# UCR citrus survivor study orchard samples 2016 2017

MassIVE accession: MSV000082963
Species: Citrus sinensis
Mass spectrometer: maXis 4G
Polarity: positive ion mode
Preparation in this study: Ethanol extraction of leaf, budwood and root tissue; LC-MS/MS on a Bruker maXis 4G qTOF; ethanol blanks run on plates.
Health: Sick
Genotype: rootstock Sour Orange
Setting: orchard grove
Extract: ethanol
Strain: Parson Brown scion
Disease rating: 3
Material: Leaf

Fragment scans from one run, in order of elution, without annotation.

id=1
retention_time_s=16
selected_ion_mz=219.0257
mz & RA \\
104.1049 & 70 \\
110.0164 & 77 \\
116.0701 & 95 \\
143.9979 & 119 \\
157.0358 & 74 \\
160.0943 & 151 \\
162.0052 & 72 \\
162.9894 & 74 \\
164.0288 & 93 \\
184.0251 & 79 \\
191.0384 & 226 \\
200.0414 & 93 \\
209.0487 & 358 \\
219.0265 & 1000 \\

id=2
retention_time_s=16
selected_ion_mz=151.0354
mz & RA \\
86.9937 & 56 \\
98.0127 & 66 \\
110.0073 & 206 \\
116.9828 & 63 \\
118.0349 & 136 \\
119.0166 & 303 \\
127.9932 & 56 \\
128.0193 & 875 \\
129.0228 & 84 \\
137.0292 & 369 \\
140.0399 & 77 \\
141.0350 & 57 \\
145.9944 & 56 \\
146.0288 & 1000 \\

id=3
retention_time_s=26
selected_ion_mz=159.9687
mz & RA \\
84.9577 & 95 \\
97.9679 & 139 \\
113.9614 & 343 \\
118.9422 & 104 \\
118.9763 & 99 \\
122.9925 & 124 \\
127.0152 & 109 \\
131.9728 & 214 \\
141.9593 & 363 \\
142.9819 & 164 \\
147.0037 & 119 \\
147.0369 & 124 \\
148.9756 & 104 \\
159.9692 & 1000 \\

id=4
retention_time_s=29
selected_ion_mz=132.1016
mz & RA \\
86.0967 & 785 \\
120.9823 & 55 \\
132.1001 & 1000 \\

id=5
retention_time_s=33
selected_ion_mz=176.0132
mz & RA \\
95.0749 & 218 \\
97.0065 & 310 \\
101.0221 & 333 \\
116.9282 & 264 \\
125.0061 & 345 \\
130.0049 & 207 \\
155.0230 & 368 \\
156.9554 & 230 \\
158.0019 & 1000 \\
170.9666 & 276 \\

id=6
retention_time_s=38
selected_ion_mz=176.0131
mz & RA \\
84.9597 & 327 \\
106.9938 & 423 \\
116.9759 & 404 \\
125.0042 & 308 \\
133.9800 & 1000 \\
134.9438 & 442 \\
148.0143 & 442 \\
150.0107 & 788 \\
155.0190 & 673 \\
157.0085 & 866 \\
158.0026 & 385 \\
158.9995 & 404 \\
161.0381 & 692 \\
176.0152 & 808 \\

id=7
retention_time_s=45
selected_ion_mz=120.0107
mz & RA \\
78.9818 & 353 \\
84.9589 & 135 \\
96.9845 & 160 \\
105.0431 & 128 \\
106.0442 & 135 \\
117.9540 & 71 \\
120.0116 & 1000 \\

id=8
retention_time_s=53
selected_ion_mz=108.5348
mz & RA \\
87.0036 & 151 \\
96.0093 & 151 \\
97.5143 & 255 \\
98.5114 & 1000 \\
98.9975 & 85 \\

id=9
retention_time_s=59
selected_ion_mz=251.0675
mz & RA \\
115.9579 & 149 \\
148.9578 & 99 \\
151.0747 & 108 \\
174.9796 & 68 \\
188.0039 & 117 \\
207.0809 & 144 \\
208.9376 & 90 \\
210.9273 & 135 \\
212.9818 & 77 \\
214.0744 & 99 \\
220.0443 & 144 \\
234.9505 & 1000 \\
237.1241 & 95 \\
238.9161 & 270 \\

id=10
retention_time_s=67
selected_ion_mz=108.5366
mz & RA \\
87.0030 & 260 \\
96.0100 & 330 \\
98.5122 & 1000 \\

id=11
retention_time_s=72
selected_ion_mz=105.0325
mz & RA \\
95.0464 & 136 \\
105.0342 & 1000 \\

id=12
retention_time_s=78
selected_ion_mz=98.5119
mz & RA \\
86.9812 & 308 \\
87.0025 & 593 \\
95.0107 & 308 \\
96.0104 & 1000 \\

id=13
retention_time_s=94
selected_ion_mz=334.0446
mz & RA \\
105.0330 & 1000 \\
106.0370 & 49 \\
149.0610 & 34 \\
158.9947 & 39 \\
177.0069 & 28 \\
179.0011 & 55 \\
193.0525 & 35 \\
197.0127 & 45 \\
215.0218 & 44 \\
221.0022 & 50 \\
255.0166 & 28 \\
291.0069 & 34 \\
297.0568 & 136 \\
303.0036 & 29 \\

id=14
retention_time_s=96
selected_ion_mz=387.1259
mz & RA \\
125.0565 & 23 \\
127.0477 & 28 \\
134.0321 & 50 \\
139.0697 & 34 \\
145.0275 & 97 \\
146.0311 & 34 \\
147.0394 & 25 \\
177.0533 & 1000 \\
178.0560 & 101 \\
218.9632 & 31 \\
227.0500 & 34 \\
343.1320 & 230 \\
385.1407 & 30 \\
387.1241 & 678 \\

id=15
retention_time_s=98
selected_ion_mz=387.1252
mz & RA \\
87.0077 & 45 \\
129.0480 & 48 \\
145.0298 & 115 \\
177.0536 & 1000 \\
178.0511 & 48 \\
179.0674 & 48 \\
193.0357 & 80 \\
207.1440 & 50 \\
231.0466 & 63 \\
342.1393 & 103 \\
343.1366 & 110 \\
385.1213 & 72 \\
385.1976 & 47 \\
387.1240 & 627 \\

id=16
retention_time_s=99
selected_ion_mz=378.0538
mz & RA \\
105.0353 & 411 \\
106.0342 & 154 \\
158.9944 & 181 \\
174.0923 & 539 \\
200.1067 & 291 \\
203.0242 & 167 \\
218.0751 & 141 \\
218.1197 & 1000 \\
219.1195 & 141 \\
261.0295 & 151 \\
301.0378 & 224 \\
337.0575 & 321 \\
373.0463 & 177 \\
378.0529 & 351 \\

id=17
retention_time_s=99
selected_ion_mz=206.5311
mz & RA \\
105.0336 & 1000 \\
106.0375 & 120 \\
125.9852 & 91 \\
145.0833 & 100 \\
145.9310 & 79 \\
146.9978 & 237 \\
150.9901 & 75 \\
156.9724 & 137 \\
162.0025 & 100 \\
167.0123 & 75 \\
174.0657 & 87 \\
174.9845 & 95 \\
182.9786 & 125 \\
184.9678 & 174 \\

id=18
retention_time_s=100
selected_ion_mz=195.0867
mz & RA \\
96.0897 & 57 \\
132.0040 & 51 \\
135.0165 & 59 \\
135.0421 & 65 \\
138.0640 & 81 \\
153.0043 & 51 \\
157.0197 & 73 \\
173.0406 & 65 \\
173.9772 & 46 \\
177.0093 & 63 \\
179.0498 & 48 \\
182.0491 & 51 \\
185.0461 & 48 \\
195.0862 & 1000 \\

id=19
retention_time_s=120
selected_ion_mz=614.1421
mz & RA \\
152.0771 & 492 \\
162.0640 & 606 \\
193.0512 & 951 \\
214.0555 & 524 \\
230.0337 & 524 \\
231.0670 & 558 \\
261.0458 & 492 \\
474.3420 & 574 \\
479.0978 & 721 \\
481.1271 & 1000 \\
497.1022 & 705 \\
497.1574 & 541 \\
528.8919 & 524 \\
599.1376 & 803 \\

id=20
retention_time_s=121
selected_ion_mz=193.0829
mz & RA \\
87.9675 & 75 \\
91.0542 & 58 \\
117.9685 & 78 \\
128.0241 & 65 \\
135.0396 & 85 \\
149.0559 & 126 \\
150.0676 & 92 \\
153.0524 & 150 \\
158.0141 & 78 \\
170.9695 & 68 \\
171.0207 & 112 \\
186.0067 & 95 \\
186.9326 & 48 \\
193.0864 & 1000 \\

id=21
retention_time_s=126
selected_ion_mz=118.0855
mz & RA \\
118.0857 & 1000 \\

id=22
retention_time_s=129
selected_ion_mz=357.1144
mz & RA \\
134.0384 & 72 \\
145.0450 & 44 \\
158.0502 & 44 \\
163.0435 & 49 \\
197.1160 & 71 \\
206.0544 & 53 \\
219.0175 & 79 \\
229.0763 & 44 \\
235.0400 & 43 \\
237.1089 & 59 \\
261.0893 & 66 \\
323.0930 & 44 \\
355.1606 & 108 \\
357.1169 & 1000 \\

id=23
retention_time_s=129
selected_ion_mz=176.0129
mz & RA \\
116.9780 & 667 \\
118.0353 & 692 \\
125.0209 & 564 \\
125.9610 & 769 \\
133.1012 & 667 \\
142.9567 & 718 \\
153.9567 & 1000 \\
156.9619 & 436 \\
170.0166 & 564 \\
176.0089 & 538 \\

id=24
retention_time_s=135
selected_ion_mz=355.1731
mz & RA \\
85.0279 & 81 \\
91.0531 & 78 \\
111.0753 & 91 \\
217.0786 & 102 \\
237.1059 & 89 \\
250.0988 & 86 \\
262.0494 & 78 \\
317.0546 & 102 \\
331.0958 & 86 \\
332.7294 & 86 \\
336.1274 & 83 \\
338.8766 & 81 \\
349.0711 & 169 \\
355.1723 & 1000 \\

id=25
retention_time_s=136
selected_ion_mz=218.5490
mz & RA \\
91.0540 & 1000 \\
92.0582 & 343 \\
98.9736 & 107 \\
116.9859 & 82 \\
158.9987 & 107 \\
162.9874 & 87 \\
173.0089 & 156 \\
177.0100 & 275 \\
191.0205 & 159 \\
194.0649 & 97 \\
200.9468 & 87 \\
207.0414 & 109 \\
207.7758 & 141 \\
216.0455 & 119 \\

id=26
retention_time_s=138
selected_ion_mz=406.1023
mz & RA \\
85.0275 & 133 \\
99.0435 & 68 \\
129.0504 & 72 \\
145.0500 & 57 \\
191.0219 & 57 \\
193.0119 & 81 \\
326.0601 & 75 \\
333.0700 & 115 \\
359.0461 & 134 \\
377.0540 & 112 \\
382.2684 & 65 \\
395.0654 & 174 \\
401.0580 & 57 \\
406.1028 & 1000 \\

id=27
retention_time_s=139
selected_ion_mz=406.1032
mz & RA \\
85.0280 & 202 \\
177.0521 & 157 \\
207.0559 & 142 \\
259.3118 & 157 \\
295.0869 & 123 \\
321.2020 & 119 \\
327.0396 & 119 \\
333.0583 & 175 \\
360.0781 & 157 \\
372.0261 & 142 \\
377.0244 & 134 \\
383.1056 & 127 \\
395.0618 & 183 \\
406.1011 & 1000 \\

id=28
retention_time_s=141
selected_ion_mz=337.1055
mz & RA \\
99.0444 & 37 \\
182.0698 & 52 \\
205.0218 & 41 \\
231.1203 & 43 \\
245.0437 & 34 \\
276.9082 & 107 \\
279.8821 & 39 \\
281.0966 & 34 \\
298.0863 & 34 \\
304.0685 & 44 \\
311.9460 & 39 \\
312.9309 & 50 \\
335.1086 & 44 \\
337.1056 & 1000 \\

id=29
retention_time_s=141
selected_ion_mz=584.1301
mz & RA \\
313.0699 & 646 \\
337.0673 & 210 \\
351.0208 & 170 \\
369.0246 & 179 \\
387.0389 & 372 \\
388.0437 & 186 \\
397.0835 & 155 \\
405.0509 & 363 \\
437.0841 & 498 \\
455.0970 & 657 \\
518.1071 & 230 \\
524.1065 & 155 \\
565.1484 & 199 \\
584.1293 & 1000 \\

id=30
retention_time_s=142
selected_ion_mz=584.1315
mz & RA \\
313.0676 & 1000 \\
335.0501 & 226 \\
371.0470 & 162 \\
387.0420 & 502 \\
405.0505 & 502 \\
415.0976 & 362 \\
433.1183 & 279 \\
437.0875 & 317 \\
455.0972 & 521 \\
467.0938 & 264 \\
518.1313 & 158 \\
524.1152 & 366 \\
581.1765 & 374 \\
584.1317 & 974 \\

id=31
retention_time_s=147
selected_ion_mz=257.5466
mz & RA \\
127.0411 & 327 \\
155.0654 & 336 \\
172.1148 & 385 \\
179.0081 & 394 \\
189.0541 & 1000 \\
194.9284 & 336 \\
205.0457 & 539 \\
217.0502 & 567 \\
223.0562 & 336 \\
229.0588 & 356 \\
234.9513 & 375 \\
235.0678 & 308 \\
246.0297 & 414 \\
252.9442 & 433 \\

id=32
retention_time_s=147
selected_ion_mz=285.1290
mz & RA \\
111.0782 & 119 \\
128.9902 & 189 \\
143.0696 & 161 \\
158.9965 & 123 \\
160.0858 & 132 \\
177.0131 & 247 \\
180.0344 & 177 \\
205.0324 & 123 \\
218.0653 & 115 \\
219.0087 & 115 \\
242.0865 & 243 \\
262.9438 & 193 \\
269.0177 & 119 \\
285.1305 & 1000 \\

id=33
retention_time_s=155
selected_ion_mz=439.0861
mz & RA \\
147.0448 & 135 \\
271.0422 & 78 \\
279.0402 & 60 \\
363.0707 & 122 \\
364.0694 & 75 \\
376.9657 & 60 \\
395.0905 & 72 \\
406.9838 & 59 \\
407.0550 & 479 \\
408.0605 & 108 \\
421.2144 & 149 \\
437.1436 & 68 \\
437.2087 & 172 \\
439.0899 & 1000 \\

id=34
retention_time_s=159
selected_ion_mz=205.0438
mz & RA \\
94.0682 & 64 \\
98.9740 & 69 \\
105.0703 & 365 \\
106.0746 & 98 \\
131.0197 & 84 \\
145.9821 & 67 \\
158.9938 & 202 \\
160.9791 & 58 \\
162.9930 & 69 \\
171.0494 & 611 \\
177.0078 & 96 \\
192.0537 & 124 \\
202.9359 & 82 \\
205.0447 & 1000 \\

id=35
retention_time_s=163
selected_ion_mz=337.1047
mz & RA \\
85.0337 & 68 \\
146.9957 & 61 \\
258.9023 & 67 \\
271.0603 & 167 \\
272.0634 & 68 \\
279.0535 & 51 \\
287.0568 & 56 \\
294.9121 & 154 \\
308.9024 & 56 \\
315.0915 & 49 \\
319.1063 & 51 \\
327.0207 & 72 \\
327.0721 & 61 \\
337.1066 & 1000 \\

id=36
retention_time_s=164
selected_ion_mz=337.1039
mz & RA \\
160.0698 & 67 \\
177.0499 & 77 \\
215.0278 & 73 \\
217.0012 & 57 \\
244.9910 & 88 \\
271.0561 & 230 \\
276.9013 & 71 \\
285.0634 & 61 \\
294.9189 & 169 \\
305.0408 & 59 \\
318.0670 & 81 \\
325.0738 & 59 \\
330.9453 & 104 \\
337.1050 & 1000 \\

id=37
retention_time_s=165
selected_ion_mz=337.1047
mz & RA \\
157.0987 & 47 \\
229.0968 & 53 \\
237.1073 & 56 \\
256.8992 & 60 \\
257.0612 & 53 \\
271.0603 & 123 \\
276.1110 & 46 \\
276.9114 & 49 \\
294.9170 & 95 \\
302.0898 & 57 \\
309.0531 & 46 \\
310.2597 & 54 \\
312.9197 & 74 \\
337.1046 & 1000 \\

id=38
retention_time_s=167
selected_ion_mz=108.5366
mz & RA \\
87.0042 & 119 \\
96.0089 & 466 \\
98.5120 & 1000 \\
98.6219 & 74 \\
98.6371 & 89 \\
98.7598 & 69 \\
99.9501 & 144 \\
104.5172 & 54 \\
105.4510 & 188 \\

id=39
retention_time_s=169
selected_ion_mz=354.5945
mz & RA \\
143.0024 & 148 \\
151.0390 & 126 \\
153.0162 & 562 \\
177.0542 & 155 \\
179.0251 & 116 \\
182.9971 & 119 \\
203.0208 & 116 \\
237.0300 & 349 \\
258.0478 & 136 \\
301.0753 & 240 \\
303.0858 & 1000 \\
325.0773 & 615 \\
334.0837 & 915 \\
343.0866 & 922 \\

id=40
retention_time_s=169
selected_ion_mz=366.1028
mz & RA \\
153.0180 & 249 \\
177.0084 & 63 \\
177.0551 & 266 \\
203.0229 & 98 \\
219.0188 & 116 \\
237.0289 & 75 \\
301.0703 & 168 \\
303.0862 & 491 \\
304.0901 & 87 \\
325.0764 & 438 \\
334.0807 & 493 \\
335.0829 & 85 \\
343.0866 & 1000 \\
359.0411 & 58 \\

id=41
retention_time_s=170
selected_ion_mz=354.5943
mz & RA \\
85.0290 & 169 \\
153.0178 & 501 \\
177.0573 & 560 \\
219.0240 & 433 \\
234.9921 & 140 \\
261.0497 & 182 \\
303.0853 & 795 \\
304.0907 & 140 \\
325.0412 & 189 \\
325.0764 & 1000 \\
326.0750 & 176 \\
334.0780 & 746 \\
343.0833 & 772 \\
344.0934 & 173 \\

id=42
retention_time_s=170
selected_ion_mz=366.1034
mz & RA \\
147.0437 & 114 \\
153.0175 & 375 \\
175.0373 & 167 \\
177.0542 & 245 \\
207.0638 & 369 \\
219.0186 & 128 \\
237.0303 & 166 \\
261.0555 & 102 \\
301.0696 & 121 \\
303.0867 & 572 \\
304.0863 & 124 \\
325.0761 & 500 \\
334.0810 & 741 \\
343.0876 & 1000 \\

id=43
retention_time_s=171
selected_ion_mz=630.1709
mz & RA \\
129.0547 & 137 \\
177.0561 & 175 \\
286.0446 & 138 \\
301.0698 & 1000 \\
302.0741 & 281 \\
303.0872 & 671 \\
331.1008 & 169 \\
375.0344 & 141 \\
377.0542 & 200 \\
393.0504 & 246 \\
395.0661 & 136 \\
475.1074 & 184 \\
609.1810 & 283 \\
630.1666 & 314 \\

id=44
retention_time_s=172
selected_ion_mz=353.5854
mz & RA \\
163.0252 & 138 \\
203.0170 & 132 \\
219.0123 & 140 \\
237.0256 & 103 \\
239.0240 & 116 \\
286.0426 & 172 \\
301.0696 & 1000 \\
302.0740 & 159 \\
303.0859 & 217 \\
323.9260 & 124 \\
331.0476 & 130 \\
333.0342 & 95 \\
333.0771 & 566 \\
334.0804 & 148 \\

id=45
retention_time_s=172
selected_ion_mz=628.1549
mz & RA \\
286.0474 & 115 \\
301.0707 & 1000 \\
302.0732 & 188 \\
303.0869 & 33 \\
331.1016 & 34 \\
357.0284 & 51 \\
375.0372 & 260 \\
376.0448 & 53 \\
393.0501 & 254 \\
394.0526 & 54 \\
463.1250 & 172 \\
609.1810 & 188 \\
610.2007 & 78 \\
628.1569 & 123 \\

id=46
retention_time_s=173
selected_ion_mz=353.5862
mz & RA \\
104.9428 & 108 \\
170.9916 & 91 \\
203.0191 & 202 \\
205.0820 & 88 \\
245.0303 & 94 \\
258.0528 & 190 \\
278.0206 & 91 \\
286.0471 & 304 \\
301.0697 & 1000 \\
302.0752 & 167 \\
329.0845 & 190 \\
333.0684 & 219 \\
336.8244 & 102 \\
343.0837 & 164 \\

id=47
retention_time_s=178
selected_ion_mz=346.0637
mz & RA \\
136.0777 & 187 \\
153.0181 & 181 \\
178.0540 & 193 \\
222.0566 & 205 \\
222.1224 & 269 \\
241.0732 & 193 \\
243.0316 & 287 \\
243.1872 & 269 \\
288.0562 & 193 \\
319.0668 & 257 \\
332.0538 & 503 \\
333.0724 & 199 \\
341.0928 & 222 \\
346.0662 & 1000 \\

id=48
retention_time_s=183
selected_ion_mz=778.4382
mz & RA \\
90.9760 & 32 \\
151.0432 & 30 \\
197.0656 & 25 \\
207.0608 & 41 \\
208.0670 & 47 \\
228.0653 & 34 \\
237.1357 & 44 \\
306.1933 & 35 \\
351.2112 & 30 \\
480.2310 & 43 \\
613.8705 & 28 \\
748.3852 & 32 \\
762.3873 & 30 \\
778.4356 & 1000 \\

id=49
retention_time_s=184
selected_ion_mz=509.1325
mz & RA \\
147.0421 & 120 \\
165.0901 & 150 \\
177.0544 & 171 \\
207.0645 & 759 \\
208.0707 & 145 \\
303.0901 & 111 \\
307.1453 & 98 \\
355.0758 & 98 \\
360.0486 & 150 \\
369.1057 & 139 \\
377.0547 & 331 \\
494.1722 & 203 \\
503.0847 & 88 \\
509.1327 & 1000 \\

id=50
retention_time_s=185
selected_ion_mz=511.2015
mz & RA \\
177.0551 & 117 \\
191.0812 & 195 \\
207.0616 & 155 \\
263.1423 & 94 \\
281.0768 & 121 \\
307.1258 & 241 \\
350.1371 & 83 \\
389.1398 & 91 \\
451.1689 & 204 \\
494.1795 & 1000 \\
495.1856 & 345 \\
496.1839 & 104 \\
507.5031 & 88 \\
509.1451 & 181 \\

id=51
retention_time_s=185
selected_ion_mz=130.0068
mz & RA \\
88.9534 & 130 \\
102.0101 & 196 \\
106.9882 & 120 \\
118.0088 & 228 \\
120.0215 & 554 \\
122.0175 & 413 \\
125.0030 & 478 \\
127.0090 & 272 \\
130.0060 & 1000 \\

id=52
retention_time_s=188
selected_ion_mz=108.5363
mz & RA \\
87.0074 & 968 \\
96.0109 & 1000 \\
97.0142 & 500 \\
98.0148 & 645 \\
105.0191 & 290 \\
106.0026 & 306 \\

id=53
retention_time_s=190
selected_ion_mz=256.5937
mz & RA \\
93.0669 & 176 \\
121.0659 & 345 \\
121.0975 & 364 \\
149.0945 & 1000 \\
161.0128 & 273 \\
174.9906 & 212 \\
217.0457 & 170 \\
221.0365 & 267 \\
221.9864 & 176 \\
227.0510 & 212 \\
236.0542 & 194 \\
236.0799 & 479 \\
245.0878 & 291 \\
252.9489 & 552 \\

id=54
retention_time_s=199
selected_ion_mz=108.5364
mz & RA \\
86.9939 & 623 \\
95.0118 & 394 \\
96.0088 & 1000 \\
97.9299 & 279 \\

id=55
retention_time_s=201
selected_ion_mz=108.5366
mz & RA \\
87.0059 & 1000 \\
96.0136 & 610 \\
97.0260 & 624 \\
105.0279 & 442 \\

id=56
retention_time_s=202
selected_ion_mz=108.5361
mz & RA \\
87.0035 & 1000 \\
90.9454 & 152 \\
95.0115 & 232 \\
96.0099 & 1000 \\
105.0154 & 572 \\

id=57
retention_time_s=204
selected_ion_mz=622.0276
mz & RA \\
137.0519 & 108 \\
249.9438 & 100 \\
264.9883 & 92 \\
334.9526 & 94 \\
346.9225 & 108 \\
375.0977 & 94 \\
413.9771 & 110 \\
477.9880 & 139 \\
486.9251 & 92 \\
501.0864 & 108 \\
511.7685 & 102 \\
554.3987 & 129 \\
619.5706 & 100 \\
622.0307 & 1000 \\

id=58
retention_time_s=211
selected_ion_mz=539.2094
mz & RA \\
259.0957 & 186 \\
363.1443 & 178 \\
395.9996 & 161 \\
414.8666 & 141 \\
453.1701 & 591 \\
454.1792 & 293 \\
495.0242 & 186 \\
498.4918 & 818 \\
498.5793 & 149 \\
507.4888 & 550 \\
507.9912 & 157 \\
516.4880 & 203 \\
519.0052 & 393 \\
539.2042 & 1000 \\

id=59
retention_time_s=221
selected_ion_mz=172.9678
mz & RA \\
85.1045 & 162 \\
131.9257 & 86 \\
132.0032 & 288 \\
142.9688 & 86 \\
149.9413 & 95 \\
150.0128 & 1000 \\
155.1474 & 108 \\

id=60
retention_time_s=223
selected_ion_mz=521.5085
mz & RA \\
231.0544 & 62 \\
259.0531 & 40 \\
274.0702 & 1000 \\
275.0438 & 36 \\
275.0750 & 195 \\
302.0155 & 25 \\
342.9175 & 34 \\
372.8614 & 26 \\
379.2919 & 24 \\
395.4805 & 24 \\
452.5245 & 26 \\
498.4929 & 44 \\
507.5024 & 81 \\
519.2048 & 25 \\

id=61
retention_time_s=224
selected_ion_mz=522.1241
mz & RA \\
231.0530 & 68 \\
259.0491 & 20 \\
260.0488 & 24 \\
274.0699 & 1000 \\
275.0738 & 144 \\
522.1246 & 482 \\

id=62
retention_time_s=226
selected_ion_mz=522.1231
mz & RA \\
205.0474 & 50 \\
231.0459 & 53 \\
265.0790 & 34 \\
273.9948 & 43 \\
274.0702 & 1000 \\
275.0727 & 233 \\
276.0757 & 40 \\
278.1298 & 32 \\
442.4813 & 36 \\
451.5211 & 31 \\
474.4758 & 32 \\
498.4927 & 120 \\
507.4973 & 95 \\
522.1304 & 339 \\

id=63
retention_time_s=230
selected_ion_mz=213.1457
mz & RA \\
84.9606 & 63 \\
133.9776 & 105 \\
143.9975 & 56 \\
162.0001 & 51 \\
166.9936 & 61 \\
169.0858 & 61 \\
169.1151 & 51 \\
170.0363 & 98 \\
172.9666 & 200 \\
175.8850 & 71 \\
181.0154 & 85 \\
195.1272 & 56 \\
208.1338 & 73 \\
213.1458 & 1000 \\

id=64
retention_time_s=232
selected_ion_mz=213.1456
mz & RA \\
84.9589 & 104 \\
105.0327 & 278 \\
125.9656 & 109 \\
125.9840 & 255 \\
142.0097 & 85 \\
142.9840 & 420 \\
143.9974 & 340 \\
144.1358 & 118 \\
159.1232 & 94 \\
162.0069 & 387 \\
167.1175 & 90 \\
190.1307 & 90 \\
195.1051 & 109 \\
213.1445 & 1000 \\

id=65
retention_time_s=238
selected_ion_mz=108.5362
mz & RA \\
77.9969 & 157 \\
86.0069 & 136 \\
87.0032 & 446 \\
95.0085 & 161 \\
96.0093 & 1000 \\
98.0159 & 124 \\
99.0137 & 116 \\
99.9426 & 107 \\
100.1145 & 58 \\
105.0152 & 132 \\
106.0273 & 153 \\

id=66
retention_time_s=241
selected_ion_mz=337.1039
mz & RA \\
159.0023 & 76 \\
172.9618 & 54 \\
217.9429 & 46 \\
221.1151 & 68 \\
275.1323 & 64 \\
278.8799 & 58 \\
294.9196 & 74 \\
295.0904 & 56 \\
297.1500 & 46 \\
309.8803 & 68 \\
310.8890 & 44 \\
312.9251 & 111 \\
328.1591 & 87 \\
337.1021 & 1000 \\

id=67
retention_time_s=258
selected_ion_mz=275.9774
mz & RA \\
117.9726 & 115 \\
180.9492 & 99 \\
216.9361 & 146 \\
216.9705 & 166 \\
229.9935 & 352 \\
234.9500 & 1000 \\
234.9871 & 123 \\
242.9384 & 111 \\
248.9364 & 285 \\
250.0287 & 111 \\
251.9550 & 99 \\
252.9565 & 486 \\
253.1377 & 103 \\
257.9653 & 312 \\

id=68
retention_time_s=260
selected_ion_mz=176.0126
mz & RA \\
124.1273 & 533 \\
134.9917 & 417 \\
147.9876 & 433 \\
152.9975 & 450 \\
156.9636 & 1000 \\
157.9933 & 333 \\
161.0397 & 483 \\
164.0655 & 417 \\
176.0111 & 317 \\

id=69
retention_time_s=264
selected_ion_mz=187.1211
mz & RA \\
113.1224 & 84 \\
118.9441 & 94 \\
131.0495 & 94 \\
162.0499 & 91 \\
163.1124 & 88 \\
163.9614 & 61 \\
164.9822 & 81 \\
174.9597 & 77 \\
179.9790 & 84 \\
180.9784 & 94 \\
181.1284 & 131 \\
181.9562 & 61 \\
185.0509 & 74 \\
187.1198 & 1000 \\

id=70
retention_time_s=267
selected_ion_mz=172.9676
mz & RA \\
84.9601 & 84 \\
118.0528 & 78 \\
124.9800 & 94 \\
128.1022 & 68 \\
131.9984 & 114 \\
143.0527 & 91 \\
150.0129 & 1000 \\
152.8443 & 55 \\
153.9488 & 94 \\
157.9715 & 68 \\
161.0436 & 143 \\
162.0057 & 62 \\
169.0645 & 101 \\
170.0343 & 84 \\

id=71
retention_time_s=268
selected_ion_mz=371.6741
mz & RA \\
152.9907 & 39 \\
275.1293 & 48 \\
320.6818 & 41 \\
320.8537 & 41 \\
327.1585 & 45 \\
327.6538 & 82 \\
329.8948 & 41 \\
334.6637 & 48 \\
340.6672 & 87 \\
341.1629 & 76 \\
349.6633 & 66 \\
350.1676 & 101 \\
362.6807 & 57 \\
371.6772 & 1000 \\

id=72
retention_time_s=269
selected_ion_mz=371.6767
mz & RA \\
253.0213 & 45 \\
263.0074 & 53 \\
271.0609 & 72 \\
298.0873 & 46 \\
307.1339 & 48 \\
310.1429 & 61 \\
313.1526 & 68 \\
314.1500 & 110 \\
327.1668 & 62 \\
328.1554 & 58 \\
330.0641 & 46 \\
354.8922 & 59 \\
363.1639 & 52 \\
371.6723 & 1000 \\

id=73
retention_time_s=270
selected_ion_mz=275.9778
mz & RA \\
130.9855 & 98 \\
198.9253 & 174 \\
198.9680 & 106 \\
209.0752 & 101 \\
216.9388 & 259 \\
216.9666 & 104 \\
219.0652 & 131 \\
234.9500 & 1000 \\
235.9483 & 106 \\
252.9617 & 583 \\
257.9661 & 360 \\
266.9479 & 123 \\
270.9729 & 150 \\
275.9754 & 147 \\

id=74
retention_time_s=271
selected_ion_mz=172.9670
mz & RA \\
122.0186 & 193 \\
129.0729 & 49 \\
131.0099 & 131 \\
148.0151 & 172 \\
149.0471 & 111 \\
150.0119 & 1000 \\
150.9404 & 78 \\
150.9819 & 107 \\
156.9816 & 94 \\
160.0774 & 123 \\
161.0353 & 135 \\
167.9521 & 98 \\
170.0377 & 139 \\

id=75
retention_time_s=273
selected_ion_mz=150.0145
mz & RA \\
89.0610 & 217 \\
106.0325 & 132 \\
117.0323 & 217 \\
119.0351 & 171 \\
128.0007 & 140 \\
128.0178 & 116 \\
130.9756 & 163 \\
132.0036 & 194 \\
140.9381 & 93 \\
147.0190 & 240 \\
150.0123 & 1000 \\

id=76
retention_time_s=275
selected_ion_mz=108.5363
mz & RA \\
86.0064 & 205 \\
87.0042 & 632 \\
93.9171 & 393 \\
96.0097 & 1000 \\
105.0132 & 222 \\

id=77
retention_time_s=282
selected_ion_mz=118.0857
mz & RA \\
76.9285 & 79 \\
118.0849 & 1000 \\

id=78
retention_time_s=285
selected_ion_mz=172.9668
mz & RA \\
122.0181 & 147 \\
130.0174 & 95 \\
130.0376 & 103 \\
132.0066 & 91 \\
143.9977 & 179 \\
150.0127 & 1000 \\
155.1442 & 75 \\
161.0266 & 131 \\
161.0426 & 210 \\
164.0194 & 111 \\
167.9467 & 87 \\
168.0229 & 187 \\
170.0371 & 325 \\
171.0406 & 56 \\

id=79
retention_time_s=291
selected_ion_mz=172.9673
mz & RA \\
99.0024 & 62 \\
130.0244 & 87 \\
131.9682 & 91 \\
133.9797 & 146 \\
141.9584 & 47 \\
143.9842 & 65 \\
144.0050 & 127 \\
149.9436 & 164 \\
150.0135 & 1000 \\
161.0353 & 102 \\
168.0252 & 58 \\
170.0398 & 84 \\

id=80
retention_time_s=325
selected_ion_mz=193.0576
mz & RA \\
125.0120 & 221 \\
128.0644 & 309 \\
151.0151 & 228 \\
161.0376 & 493 \\
165.0696 & 309 \\
167.0254 & 206 \\
168.9900 & 221 \\
170.0431 & 1000 \\
170.0824 & 213 \\
170.9678 & 243 \\
173.0390 & 235 \\
179.0478 & 735 \\
187.0570 & 250 \\
193.0599 & 529 \\

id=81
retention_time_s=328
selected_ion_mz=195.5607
mz & RA \\
135.0449 & 56 \\
152.0317 & 101 \\
155.0850 & 44 \\
161.0362 & 524 \\
170.0407 & 1000 \\
170.2069 & 45 \\
173.0478 & 83 \\
174.9773 & 124 \\
179.0459 & 488 \\
182.0539 & 68 \\
184.0534 & 192 \\
184.2372 & 44 \\
191.0525 & 74 \\
193.0581 & 604 \\

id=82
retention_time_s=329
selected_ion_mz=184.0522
mz & RA \\
124.0382 & 79 \\
131.9710 & 65 \\
142.0298 & 65 \\
143.0207 & 137 \\
152.0281 & 170 \\
156.0470 & 89 \\
159.9670 & 156 \\
161.0380 & 1000 \\
165.0681 & 73 \\
169.0653 & 83 \\
170.0424 & 893 \\
172.0095 & 75 \\
179.0434 & 260 \\
182.0500 & 319 \\

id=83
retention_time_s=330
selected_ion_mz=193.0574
mz & RA \\
117.9922 & 120 \\
124.0993 & 135 \\
128.0615 & 167 \\
134.0460 & 113 \\
135.0441 & 280 \\
143.0256 & 124 \\
153.0077 & 116 \\
161.0360 & 1000 \\
161.1674 & 113 \\
170.0414 & 858 \\
179.0451 & 567 \\
190.0673 & 138 \\
191.0610 & 142 \\
193.0540 & 189 \\

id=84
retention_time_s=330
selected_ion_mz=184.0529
mz & RA \\
90.9425 & 118 \\
133.9819 & 268 \\
142.9840 & 189 \\
152.0271 & 136 \\
156.9743 & 146 \\
161.0335 & 607 \\
163.9524 & 154 \\
167.0218 & 107 \\
169.0529 & 161 \\
170.0411 & 1000 \\
171.0421 & 221 \\
175.1829 & 107 \\
179.0464 & 747 \\
182.0508 & 193 \\

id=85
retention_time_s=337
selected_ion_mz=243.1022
mz & RA \\
149.0154 & 171 \\
161.0472 & 162 \\
184.0730 & 133 \\
188.0724 & 124 \\
189.0362 & 124 \\
189.0539 & 167 \\
201.0592 & 209 \\
215.0522 & 152 \\
224.1543 & 138 \\
230.9314 & 162 \\
237.0677 & 162 \\
237.9239 & 157 \\
239.9356 & 181 \\
243.0993 & 1000 \\

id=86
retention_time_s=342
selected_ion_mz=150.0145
mz & RA \\
95.0787 & 98 \\
105.0014 & 70 \\
109.9626 & 66 \\
122.0203 & 98 \\
128.0120 & 191 \\
131.9200 & 113 \\
137.0340 & 133 \\
150.0134 & 1000 \\

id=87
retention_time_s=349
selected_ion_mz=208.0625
mz & RA \\
88.9700 & 267 \\
125.0904 & 308 \\
125.9861 & 467 \\
128.0583 & 200 \\
156.0090 & 200 \\
168.0251 & 258 \\
174.9865 & 292 \\
184.9625 & 275 \\
185.0465 & 1000 \\
185.1438 & 283 \\
189.0470 & 225 \\
194.0536 & 625 \\
204.0495 & 217 \\
208.0654 & 342 \\

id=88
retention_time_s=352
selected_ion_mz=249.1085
mz & RA \\
84.9593 & 29 \\
133.1038 & 70 \\
143.9075 & 60 \\
183.0223 & 53 \\
189.0533 & 41 \\
215.0203 & 60 \\
216.9828 & 120 \\
221.9613 & 80 \\
223.9546 & 41 \\
225.9911 & 41 \\
227.0966 & 48 \\
229.0785 & 80 \\
245.9659 & 82 \\
249.1084 & 1000 \\

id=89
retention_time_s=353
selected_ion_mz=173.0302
mz & RA \\
95.0117 & 92 \\
98.9965 & 38 \\
131.9338 & 130 \\
132.0014 & 281 \\
146.1022 & 58 \\
149.0219 & 140 \\
149.9418 & 110 \\
150.0119 & 1000 \\
173.0276 & 92 \\

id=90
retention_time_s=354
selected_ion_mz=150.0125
mz & RA \\
122.0190 & 101 \\
127.0283 & 113 \\
128.0187 & 82 \\
132.0051 & 230 \\
132.9782 & 125 \\
134.0568 & 86 \\
139.0504 & 109 \\
146.0332 & 97 \\
150.0130 & 1000 \\

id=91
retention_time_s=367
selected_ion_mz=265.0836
mz & RA \\
97.9905 & 70 \\
135.0822 & 106 \\
192.0817 & 103 \\
198.9369 & 66 \\
200.9161 & 56 \\
206.8677 & 109 \\
214.0807 & 106 \\
220.9445 & 126 \\
222.9157 & 73 \\
226.2490 & 66 \\
230.9286 & 99 \\
235.0358 & 83 \\
262.0703 & 79 \\
265.0861 & 1000 \\
